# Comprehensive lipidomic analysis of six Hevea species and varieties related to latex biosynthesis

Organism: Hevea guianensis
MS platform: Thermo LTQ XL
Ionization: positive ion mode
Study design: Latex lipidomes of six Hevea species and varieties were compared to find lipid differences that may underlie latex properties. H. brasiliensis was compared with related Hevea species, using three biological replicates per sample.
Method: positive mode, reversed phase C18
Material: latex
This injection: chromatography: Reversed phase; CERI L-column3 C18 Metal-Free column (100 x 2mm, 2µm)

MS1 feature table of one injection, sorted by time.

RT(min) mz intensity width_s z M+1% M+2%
23.67 397.4 1.4e4 24 - - -
23.74 886.7 3.8e4 15 1 59 -
23.74 980.3 3.0e4 12 1 82 -
23.74 879.6 2.1e4 15 - - -
23.74 846.7 1.7e4 20 1 57 -
23.74 741.6 1.0e4 20 - - -
23.74 429.1 1.0e4 28 - - -
23.74 1074.8 7.0e3 16 1 66 -
23.74 503.1 6.4e3 40 - - -
23.94 884.7 2.5e4 17 1 69 -
23.94 906.7 2.0e4 12 1 57 -
23.94 488.3 5.5e3 24 - - -
24.00 699.6 6.6e4 21 1 48 9
24.00 721.6 8.4e3 17 - - -
24.07 1259.6 7.4e3 40 - - -
24.07 223.1 5.7e3 114 - - -
24.21 886.7 1.4e4 21 - - -
24.21 859.7 8.0e3 21 - - -
24.28 864.7 1.2e4 12 - - -
24.42 1055.3 4.4e4 16 1 74 -
24.42 1054.3 3.5e4 16 - - -
24.42 1224.9 1.0e4 21 1 96 26
24.49 812.7 7.5e3 25 - - -
24.49 1076.8 6.7e3 29 1 72 -
24.49 341.1 5.7e3 33 - - -
24.55 865.7 1.1e5 16 1 57 17
24.55 888.8 7.3e4 16 1 61 21
24.55 860.7 6.5e4 16 1 66 16
24.55 840.7 3.3e4 16 1 50 -
24.55 881.7 3.2e4 16 1 62 -
24.55 795.6 2.3e4 16 1 53 -
24.55 397.4 1.9e4 29 - - -
24.62 751.6 1.4e4 17 - - -
24.62 519.2 5.6e3 200 - - -
24.69 718.6 1.6e4 17 - - -
24.69 690.6 7.9e3 17 1 68 -
24.83 949.7 8.8e3 17 1 59 -
24.90 1008.8 1.3e4 17 - - -
24.97 281.1 5.5e3 127 - - -
25.04 1128.3 4.5e4 16 1 109 -
25.04 1226.9 1.3e4 16 1 65 -
25.04 1231.9 7.3e3 16 1 66 -
25.04 1243.4 7.1e3 12 1 87 -
25.04 427.2 5.6e3 25 - - -
25.11 1078.8 7.6e3 21 1 72 -
25.38 1008.8 2.0e5 16 1 65 24
25.38 964.7 2.0e5 16 1 34 8
25.38 980.8 8.9e4 16 1 60 24
25.38 985.7 5.7e4 16 1 67 24
25.38 1001.7 5.0e4 16 1 65 26
25.38 655.5 9.7e3 16 - - -
25.45 720.6 3.9e4 16 1 64 -
25.45 692.6 3.0e4 16 - - -
25.45 675.6 1.5e4 12 - - -
25.45 916.8 9.4e3 25 - - -
25.45 415.3 9.2e3 25 - - -
25.45 893.7 7.9e3 16 - - -
25.45 415.0 6.8e3 73 - - -
25.58 977.7 2.4e5 16 1 70 24
25.58 1022.8 9.0e4 16 1 65 21
25.58 1203.3 5.7e4 16 1 113 -
25.58 1202.3 4.6e4 16 - - -
25.58 999.7 3.1e4 16 1 71 -
25.58 1015.7 2.3e4 16 1 75 -
25.58 994.8 1.6e4 41 1 73 28
25.58 1316.4 7.7e3 12 1 95 -
25.58 503.1 5.7e3 180 - - -
25.65 1193.4 1.1e4 16 1 74 -
25.65 811.7 7.4e3 21 - - -
25.65 1192.4 6.7e3 16 - - -
25.65 728.6 5.6e3 33 - - -
25.72 1259.6 8.3e3 99 - - -
25.79 992.8 8.9e4 21 1 39 -
25.79 734.6 4.3e4 16 1 49 -
25.79 1036.8 3.6e4 12 1 80 -
25.79 706.6 3.4e4 16 1 40 -
25.79 935.7 3.1e4 16 1 63 19
25.79 429.3 1.9e4 16 - - -
25.79 1029.7 1.4e4 12 1 72 24
25.79 1013.7 1.4e4 12 - - -
25.79 952.8 8.5e3 25 1 68 -
25.86 908.7 1.5e4 25 1 65 -
25.99 1005.8 7.0e4 20 - - -
25.99 949.7 3.3e4 16 - - -
25.99 647.5 1.8e4 16 1 58 -
25.99 1010.5 1.7e4 188 1 83 -
25.99 1007.8 1.4e4 16 - - -
25.99 697.2 1.3e4 136 - - -
25.99 1050.8 1.2e4 16 1 73 -
25.99 920.8 8.1e3 45 - - -
25.99 958.8 7.9e3 16 - - -
25.99 1043.7 7.0e3 24 - - -
25.99 790.3 6.8e3 49 - - -
25.99 1027.8 6.8e3 29 - - -
25.99 687.2 6.5e3 45 - - -
26.06 1276.4 4.8e4 16 1 123 -
26.13 683.6 4.5e4 16 - - -
26.13 1267.4 1.3e4 16 - - -
26.13 866.8 1.2e4 41 - - -
26.13 1392.4 8.6e3 21 - - -
